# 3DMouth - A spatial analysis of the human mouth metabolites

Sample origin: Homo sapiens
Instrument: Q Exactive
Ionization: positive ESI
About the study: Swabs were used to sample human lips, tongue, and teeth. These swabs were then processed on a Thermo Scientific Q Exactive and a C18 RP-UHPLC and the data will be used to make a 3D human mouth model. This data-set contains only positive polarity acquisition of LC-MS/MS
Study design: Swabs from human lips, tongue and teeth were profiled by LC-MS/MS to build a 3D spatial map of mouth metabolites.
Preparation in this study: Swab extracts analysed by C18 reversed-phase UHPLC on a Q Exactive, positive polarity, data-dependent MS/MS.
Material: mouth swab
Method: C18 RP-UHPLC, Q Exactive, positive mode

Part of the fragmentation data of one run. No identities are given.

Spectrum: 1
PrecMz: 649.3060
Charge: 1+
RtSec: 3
peaks:
  155.0702: 100
  217.1104: 32
  173.0809: 30
  649.3064: 22
  111.0445: 15
  83.0506: 9
  156.0754: 8
  129.0562: 7
  389.1858: 4
  433.2138: 3
  627.3114: 2
  127.0764: 2
  174.0853: 2
  101.0880: 2
  365.0204: 2

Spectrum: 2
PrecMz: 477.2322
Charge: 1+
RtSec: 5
peaks:
  155.0723: 100
  173.0831: 31
  217.1101: 24
  111.0457: 21
  389.1875: 16
  156.0748: 8
  83.0506: 8
  218.1133: 5
  433.2165: 4
  356.4400: 4
  148.8446: 4
  131.0746: 4

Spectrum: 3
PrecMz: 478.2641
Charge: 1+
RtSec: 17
peaks:
  359.0045: 100
  196.8779: 31
  214.9625: 26
  212.8515: 21
  316.9941: 14
  419.0250: 12
  377.0227: 10
  196.9557: 8
  360.0135: 7
  172.9543: 6
  298.9892: 6
  358.9648: 6
  245.9565: 5
  244.9762: 4
  180.9053: 4
  130.0510: 3
  298.8286: 3
  238.9644: 3
  134.0462: 3
  97.0297: 3
  232.9761: 3
  84.0456: 3
  336.9539: 3
  127.0874: 2
  381.8986: 2
  222.0315: 2
  152.0580: 2
  420.0364: 2
  174.8985: 2
  279.0445: 2
  155.0719: 2
  112.0520: 2
  250.9681: 2
  314.8047: 2
  226.9640: 2
  268.9774: 2

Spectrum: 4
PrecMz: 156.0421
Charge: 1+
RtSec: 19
peaks:
  110.0715: 100
  156.0420: 17
  95.0608: 7
  111.0749: 7
  100.0761: 6
  83.0609: 4
  111.0556: 3
  93.0451: 3
  115.0994: 2
  130.0629: 2
  139.0863: 1
  113.0713: 1
  140.0706: 1
  111.0683: 1

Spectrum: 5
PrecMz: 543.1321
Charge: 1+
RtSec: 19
peaks:
  543.1318: 100
  212.8517: 72
  112.8960: 21
  352.7558: 16
  201.9335: 16
  196.8778: 13
  114.8933: 10
  214.8499: 10
  370.7658: 7
  354.7539: 5
  174.8959: 5
  314.7992: 4
  330.7734: 3
  470.6777: 3
  488.6850: 3
  234.8340: 3
  116.8913: 3
  354.7932: 3
  336.7816: 2
  310.8295: 2
  198.8755: 2
  202.9255: 2
  368.7295: 2
  348.7820: 2
  430.7213: 2
  372.7608: 2
  201.9641: 2
  365.1052: 2
  292.8188: 1
  250.8080: 1
  472.6758: 1
  338.8183: 1
  428.7393: 1
  320.8070: 1
  338.7800: 1
  386.7407: 1

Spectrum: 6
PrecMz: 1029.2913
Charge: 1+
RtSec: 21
peaks:
  112.8960: 100
  114.8933: 49
  212.8517: 38
  1029.2878: 29
  201.9370: 12
  214.8532: 10
  381.0870: 10
  166.9530: 9
  222.9912: 9
  139.9159: 5
  336.7855: 3
  116.8917: 3
  196.8802: 3
  543.1367: 3
  174.8974: 2
  354.8008: 2
  234.1760: 2
  758.2026: 2
  352.7628: 2

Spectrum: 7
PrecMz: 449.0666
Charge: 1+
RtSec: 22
peaks:
  212.8518: 100
  214.8501: 76
  283.0192: 49
  433.2060: 41
  155.0721: 37
  365.1042: 34
  196.8781: 33
  127.0883: 28
  381.0797: 26
  106.0513: 25
  112.8960: 21
  126.0236: 16
  174.8984: 16
  155.0832: 14
  173.0834: 13
  162.9789: 12
  329.0191: 12
  176.8968: 11
  244.1325: 11
  180.9061: 9
  223.0006: 8
  120.9672: 6
  147.0768: 6
  217.1094: 5
  338.8235: 5
  430.7476: 5
  389.1866: 4
  284.0260: 4
  114.8939: 4
  127.0785: 4
  216.8502: 4
  130.0510: 4
  331.1640: 3
  332.7736: 3
  88.0406: 3
  91.9254: 3

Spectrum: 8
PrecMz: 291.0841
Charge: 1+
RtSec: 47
peaks:
  291.0846: 100
  268.8908: 55
  276.0339: 49
  266.0452: 20
  84.9612: 20
  265.0608: 19
  84.9118: 18
  222.0589: 16
  240.0698: 14
  267.8884: 14
  250.8845: 11
  248.0376: 9
  283.0755: 4
  285.8976: 4
  102.9715: 3
  274.0963: 3
  120.9814: 3
  80.0507: 3
  159.0297: 2
  111.0447: 2
  116.0712: 2
  114.0922: 2
  118.0878: 2

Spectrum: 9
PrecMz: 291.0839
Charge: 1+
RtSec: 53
peaks:
  291.0841: 100
  268.8906: 46
  267.8874: 11
  250.8841: 8
  285.8965: 4
  84.9125: 4
  276.0323: 3
  203.0253: 3
  80.0507: 3
  222.0562: 2
  155.0838: 2
  84.9608: 2
  84.0457: 2

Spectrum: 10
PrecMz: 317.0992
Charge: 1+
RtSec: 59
peaks:
  216.1232: 100
  172.9546: 54
  267.8859: 20
  285.8958: 19
  217.1089: 15
  165.9415: 13
  154.9428: 13
  159.0664: 13
  215.2468: 11

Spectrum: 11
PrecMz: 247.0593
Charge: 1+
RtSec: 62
peaks:
  124.0884: 100
  224.9309: 65
  114.0929: 55
  232.0752: 55
  115.0963: 43
  237.9114: 43
  84.9605: 18
  224.9657: 16
  129.0560: 16
  136.0754: 15
  202.9989: 13
  203.0685: 12
  130.0522: 11
  224.8453: 11
  114.0858: 10
  108.0613: 10
  125.0251: 10

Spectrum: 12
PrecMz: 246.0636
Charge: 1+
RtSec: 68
peaks:
  114.0915: 100
  246.0640: 54
  158.1178: 18
  124.0884: 13
  115.0965: 11
  224.9307: 10
  203.0257: 9
  237.9123: 8
  84.9610: 7
  155.0710: 6
  214.0611: 4
  100.0768: 4
  196.9344: 3
  84.0820: 3
  185.0142: 3
  221.0358: 3
  219.8996: 3
  231.0917: 3
  159.1224: 2
  188.0727: 2
  242.0685: 2
  149.0728: 2
  112.1131: 2
  216.8902: 2
  111.0447: 2
  137.0143: 2

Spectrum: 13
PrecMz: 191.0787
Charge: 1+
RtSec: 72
peaks:
  167.9769: 100
  139.9820: 69
  173.0808: 55
  149.0709: 51
  116.9663: 47
  101.0600: 27
  111.0442: 26
  191.0814: 24
  155.0701: 19
  129.0547: 19
  175.0891: 15
  168.9803: 12
  105.9633: 11
  83.0505: 11
  133.0648: 10
  147.0936: 10
  175.0505: 9
  163.0276: 9
  174.0842: 8
  140.9825: 7
  154.9712: 6
  141.9810: 6
  169.9763: 6
  186.9328: 6
  80.9464: 6
  107.9613: 5
  149.1092: 5
  147.0670: 5
  144.9627: 5
  147.0564: 4
  150.0765: 4
  134.0490: 4
  91.0556: 4
  87.0455: 4
  84.9609: 4
  117.9677: 4

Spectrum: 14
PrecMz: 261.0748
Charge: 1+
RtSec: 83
peaks:
  155.0723: 100
  217.0321: 44
  114.0916: 28
  244.0753: 28
  173.0829: 23
  163.0567: 23
  235.0432: 18
  111.0457: 17
  237.9109: 16
  173.9992: 15
  218.9987: 15
  233.0632: 14
  207.0470: 9
  191.0512: 8
  84.9608: 8
  129.0552: 7
  156.9959: 7
  175.0068: 6
  238.9371: 6
  245.0731: 6
  189.0363: 6
  98.9849: 6
  149.0250: 5
  242.1783: 5
  173.0399: 5
  189.9952: 4
  205.1247: 4
  158.1188: 4
  84.0456: 4
  179.9095: 4
  136.0766: 4
  255.9229: 4
  115.9377: 4
  127.0775: 3
  86.0729: 3

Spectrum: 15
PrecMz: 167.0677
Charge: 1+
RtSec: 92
peaks:
  84.9602: 100
  116.9664: 69
  126.0914: 60
  139.9821: 45
  102.9717: 24
  167.0700: 21
  120.9808: 19
  144.9610: 16
  149.0708: 14
  105.9645: 6
  115.9715: 6
  124.0773: 6
  143.9985: 6
  127.0769: 6
  141.0425: 5
  80.9463: 5
  120.0821: 5
  123.0936: 5
  138.9875: 4
  117.9675: 4
  126.0312: 4
  109.0663: 4
  154.9712: 4
  126.9736: 3
  139.0533: 3
  111.0452: 3
  143.9769: 2
  123.0818: 2
  146.0428: 2
  140.9836: 2
  150.0761: 2
  150.0562: 2
  125.1082: 1
  126.0453: 1
  125.9873: 1
  122.0612: 1

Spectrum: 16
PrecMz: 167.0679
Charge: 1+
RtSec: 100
peaks:
  126.0914: 100
  84.9602: 44
  116.9663: 21
  139.9820: 16
  167.0681: 14
  102.9706: 13
  120.9810: 8
  127.0755: 8
  123.0918: 6
  149.0708: 5
  144.9610: 5
  124.0761: 3
  143.9969: 3
  127.0947: 2
  105.9634: 2
  150.0551: 2
  120.0807: 2
  109.0651: 2
  115.9701: 2
  111.0444: 2
  80.9456: 2
  122.0601: 1
  98.9560: 1
  150.0742: 1
  117.9662: 1
  154.9696: 1
  141.0404: 1
  149.0238: 1

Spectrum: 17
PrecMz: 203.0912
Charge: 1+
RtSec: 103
peaks:
  111.0443: 100
  129.0547: 90
  101.0601: 81
  203.0941: 76
  187.0501: 56
  83.0497: 30
  147.0654: 27
  129.1404: 12
  139.9839: 12
  112.1123: 12
  112.0489: 10
  130.0598: 8
  85.0298: 8
  163.9423: 7
  181.9528: 7
  157.0880: 6
  178.0986: 5
  84.9607: 5
  161.0720: 5
  128.9516: 5
  123.0815: 3
  187.0887: 3
  146.9625: 3
  149.0725: 3
  102.0644: 3
  172.1008: 3
  139.0766: 2
  125.9625: 2
  84.0536: 2
  138.0563: 2
  185.0845: 2
  114.0929: 2
  131.9766: 2
  179.9924: 2
  175.0892: 2
  146.0610: 2

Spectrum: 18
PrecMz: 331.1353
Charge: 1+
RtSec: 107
peaks:
  331.1359: 100
  136.0631: 2
  149.0613: 2
  123.0931: 2
  244.1319: 2
  123.0563: 2
  147.0774: 2
  257.1024: 2
  288.1446: 1
  157.0992: 1
  173.1316: 1
  308.9034: 1
  326.2527: 1
  86.0977: 1
  84.0820: 1
  316.9899: 1
  133.0875: 1
  87.0453: 1

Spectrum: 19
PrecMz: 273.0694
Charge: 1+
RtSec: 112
peaks:
  163.0277: 100
  181.0382: 26
  119.0018: 21
  145.0171: 10
  100.9913: 9
  137.0121: 7
  164.0311: 6
  255.0535: 5
  135.1167: 2
  214.0588: 2
  187.0280: 2
  257.0633: 2
  161.0121: 2
  203.0224: 2
  188.0792: 1
  159.0323: 1
  185.0118: 1
  182.0414: 1

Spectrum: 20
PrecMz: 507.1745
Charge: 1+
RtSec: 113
peaks:
  273.0641: 100
  291.0747: 36
  163.0276: 21
  274.0673: 13
  181.0381: 6
  292.0780: 5
  507.1742: 3
  145.0169: 2
  119.0017: 2
  255.0536: 2
  275.0682: 1
  164.0309: 1

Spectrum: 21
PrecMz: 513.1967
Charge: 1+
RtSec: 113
peaks:
  279.0811: 100
  151.0341: 18
  257.0498: 18
  280.0846: 13
  257.0987: 12
  259.0751: 10
  173.0184: 6
  385.0969: 4
  173.0807: 4
  253.0547: 3
  258.0516: 3
  187.0078: 2
  213.0233: 2
  129.0523: 2
  258.1021: 1
  297.0449: 1
  386.0993: 1
  260.0791: 1
  281.0857: 1
  259.0483: 1
  261.0701: 1

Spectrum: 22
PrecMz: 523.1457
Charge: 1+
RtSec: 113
peaks:
  289.0362: 100
  178.9999: 26
  288.0285: 24
  290.0391: 16
  271.0260: 16
  291.0377: 6
  306.0389: 5
  307.0446: 3
  273.0634: 3
  160.9891: 3
  116.9634: 3
  272.0290: 2
  134.9738: 2
  180.0026: 2
  173.9974: 2
  175.0053: 1
  258.0179: 1
  291.0742: 1
  218.9949: 1
  176.9844: 1
  276.0283: 1

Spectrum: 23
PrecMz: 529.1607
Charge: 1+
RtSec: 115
peaks:
  295.0547: 100
  313.0567: 28
  529.1556: 17
  296.0587: 15
  297.0352: 8
  185.0097: 6
  297.0634: 5
  225.0044: 4
  314.0656: 3
  295.0098: 3
  213.1265: 2
  186.9966: 2
  273.0739: 2
  257.1036: 2
  243.0183: 1
  423.1013: 1
  313.0240: 1

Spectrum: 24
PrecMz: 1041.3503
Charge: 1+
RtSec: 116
peaks:
  701.1679: 100
  573.1203: 95
  551.1384: 73
  463.0855: 70
  335.0386: 56
  423.0926: 43
  702.1706: 37
  313.0560: 30
  279.0812: 25
  295.0461: 24
  445.0737: 24
  574.1249: 23
  467.0576: 20
  552.1413: 18
  464.0893: 14
  807.2272: 12
  485.0669: 11
  529.1661: 8
  808.2444: 7
  336.0459: 5
  151.0352: 3
  359.0439: 3
  573.0354: 3
  446.0868: 3
  424.0942: 2
  206.9943: 2
  314.0662: 2
  703.1787: 2
  955.9608: 2
  230.1296: 2
  317.0333: 2
  91.0416: 2
  106.0162: 2
  158.9650: 1

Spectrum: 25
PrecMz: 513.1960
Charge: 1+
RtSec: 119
peaks:
  279.0814: 100
  151.0342: 17
  280.0848: 12
  257.0990: 12
  257.0500: 11
  259.0754: 7
  173.0184: 5
  385.0974: 3
  173.0806: 2
  258.0516: 2
  253.0547: 2
  258.1074: 1
  187.0079: 1
  213.0237: 1
  129.0540: 1
  261.0711: 1
  281.0861: 1

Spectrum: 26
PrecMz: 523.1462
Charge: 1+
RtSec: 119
peaks:
  289.0364: 100
  288.0287: 23
  179.0001: 22
  290.0393: 16
  271.0260: 12
  291.0427: 6
  306.0453: 5
  273.0692: 5
  307.0453: 4
  257.0992: 3
  160.9919: 2
  288.1734: 2
  116.9651: 2
  272.0340: 2
  180.0056: 1
  301.1316: 1
  218.9975: 1
  291.0767: 1

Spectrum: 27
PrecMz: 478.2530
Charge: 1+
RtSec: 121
peaks:
  257.0994: 100
  258.1073: 13
  155.0718: 4
  84.0819: 3
  238.9911: 2
  226.0009: 2
  196.0113: 2
  217.1068: 2

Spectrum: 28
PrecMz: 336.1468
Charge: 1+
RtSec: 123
peaks:
  214.0602: 100
  103.0768: 38
  164.9761: 33
  322.9603: 32
  89.0048: 31

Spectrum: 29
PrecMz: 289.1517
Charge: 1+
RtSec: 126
peaks:
  145.0736: 100
  179.0027: 46
  158.1178: 45
  189.0636: 40
  114.0928: 15
  271.0303: 13
  267.8849: 11
  237.9104: 7
  149.0724: 6
  84.9608: 6
  116.9646: 6
  273.0669: 5
  285.8971: 5
  180.0039: 5
  215.0841: 5
  84.0819: 4
  265.8980: 4
  169.0880: 4
  160.9906: 4
  114.9430: 4
  87.0455: 4
  232.0769: 4
  81.0346: 3

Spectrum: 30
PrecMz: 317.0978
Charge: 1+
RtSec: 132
peaks:
  317.0988: 100
  125.1090: 89
  207.0539: 45
  123.0919: 34
  124.0953: 26
  163.0277: 21
  126.1110: 15
  189.0466: 12
  299.0849: 11
  149.0722: 7
  181.0403: 6
  151.0874: 5
  150.0763: 4
  102.0925: 4
  193.0990: 4
  126.0923: 4
  267.8872: 4
  119.0028: 3
  100.9926: 3
  166.0995: 3
  108.0821: 3
  273.0667: 2
  81.0709: 2
  151.0776: 2
  203.8169: 2
  209.1085: 2
  106.0659: 2
  120.0821: 2

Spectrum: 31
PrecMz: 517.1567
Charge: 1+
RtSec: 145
peaks:
  301.0591: 100
  319.0696: 35
  302.0624: 15
  320.0728: 6
  273.0641: 3
  229.0382: 2
  303.0636: 2
  163.0276: 2
  203.0226: 2
  247.0486: 2
  255.0538: 1
  185.0117: 1
  159.0328: 1
  191.0227: 1
  84.9600: 1

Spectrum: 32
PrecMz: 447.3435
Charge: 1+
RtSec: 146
peaks:
  301.0593: 100
  319.0700: 35
  103.0769: 14
  337.9301: 13
  302.0676: 13
  89.0610: 11
  149.0726: 7
  341.0952: 6
  155.0719: 5
  301.0280: 5
  133.0872: 5
  151.0883: 5
  273.0671: 5
  86.0977: 5
  320.0772: 5
  120.0825: 5
  167.1194: 4
  267.8875: 4
  103.0705: 4
  111.0452: 4
  231.1154: 4
  123.0927: 4
  147.1043: 3
  217.1105: 3
  149.0244: 3
  193.0987: 3
  201.8143: 3
  229.0412: 3
  163.0296: 3
  319.1087: 3
  129.1038: 3
  96.9362: 3
  103.0135: 3
  205.9953: 3
  75.0127: 2

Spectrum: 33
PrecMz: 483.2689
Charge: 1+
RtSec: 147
peaks:
  167.0814: 100
  83.0861: 21
  149.0709: 13
  249.1595: 12
  168.0850: 10
  193.0970: 3
  121.0761: 3
  250.1628: 2
  123.0917: 2
  84.0894: 1
  179.0814: 1
  267.1702: 1
  150.0747: 1
  124.0759: 1

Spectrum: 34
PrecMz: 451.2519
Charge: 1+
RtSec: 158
peaks:
  451.2512: 100
  155.0704: 4
  261.1312: 3
  433.2079: 3
  435.1711: 2
  120.0826: 2
  434.2170: 2
  136.0775: 2
  173.0827: 1
  156.0752: 1
  196.2090: 1
  197.2115: 1
  217.1080: 1
  243.1233: 1

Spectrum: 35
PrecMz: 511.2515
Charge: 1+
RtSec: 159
peaks:
  511.2511: 100

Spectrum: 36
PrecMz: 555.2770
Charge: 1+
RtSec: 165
peaks:
  555.2773: 100
  120.0824: 1
  276.1981: 1

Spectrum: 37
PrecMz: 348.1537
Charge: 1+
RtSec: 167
peaks:
  348.1527: 100
  232.0689: 41
  188.0793: 21
  175.0450: 15
  233.0727: 5
  89.0602: 4
  214.0585: 3
  331.1259: 3
  157.0834: 3
  147.0500: 2
  189.0828: 2
  123.1170: 2
  202.1078: 2
  133.0856: 2
  143.0941: 2
  176.0464: 2
  279.0837: 1
  155.0702: 1
  260.1122: 1
  193.0554: 1
  165.0606: 1
  81.0701: 1
  251.0871: 1
  216.1225: 1
  99.0441: 1
  84.0810: 1
  177.1118: 1
  234.0739: 1
  145.0495: 1

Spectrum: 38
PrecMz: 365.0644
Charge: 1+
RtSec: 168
peaks:
  191.0225: 100
  163.0276: 97
  365.0652: 39
  181.0382: 27
  209.0331: 20
  119.0017: 15
  84.9602: 8
  145.0170: 8
  137.0121: 7
  192.0258: 7
  164.0309: 5
  100.9913: 5
  123.0917: 2
  182.0421: 1
  102.9706: 1
  210.0365: 1
  155.0701: 1
  149.0706: 1
  89.0601: 1
  161.0119: 1
  241.0498: 1

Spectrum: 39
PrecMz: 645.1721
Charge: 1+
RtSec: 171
peaks:
  365.0651: 100
  191.0225: 88
  163.0276: 58
  383.0758: 19
  209.0330: 18
  366.0686: 17
  181.0381: 17
  119.0017: 6
  599.2939: 6
  192.0258: 6
  145.0168: 6
  384.0792: 4
  164.0310: 3
  84.9600: 3
  100.9913: 3
  137.0121: 3
  600.3000: 2
  86.0970: 2
  367.0685: 2
  207.0537: 2
  210.0364: 1
  277.0948: 1
  251.0798: 1
  233.0691: 1

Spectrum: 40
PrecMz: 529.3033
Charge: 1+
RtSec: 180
peaks:
  103.0757: 100
  147.0471: 39
  95.0163: 28
  147.1014: 16
  191.0732: 14
  89.0603: 7
  165.0578: 6
  121.0331: 5
  101.0612: 5
  104.0803: 5
  117.0925: 4
  87.0454: 4
  133.0860: 4
  109.0318: 4
  135.0488: 3
  145.0697: 3
  148.0509: 3
  123.0931: 3
  115.0768: 3
  235.1026: 3
  77.0066: 2
  189.0954: 2
  447.3479: 2
  179.0746: 2
  96.0164: 1
  149.0725: 1
  173.0819: 1
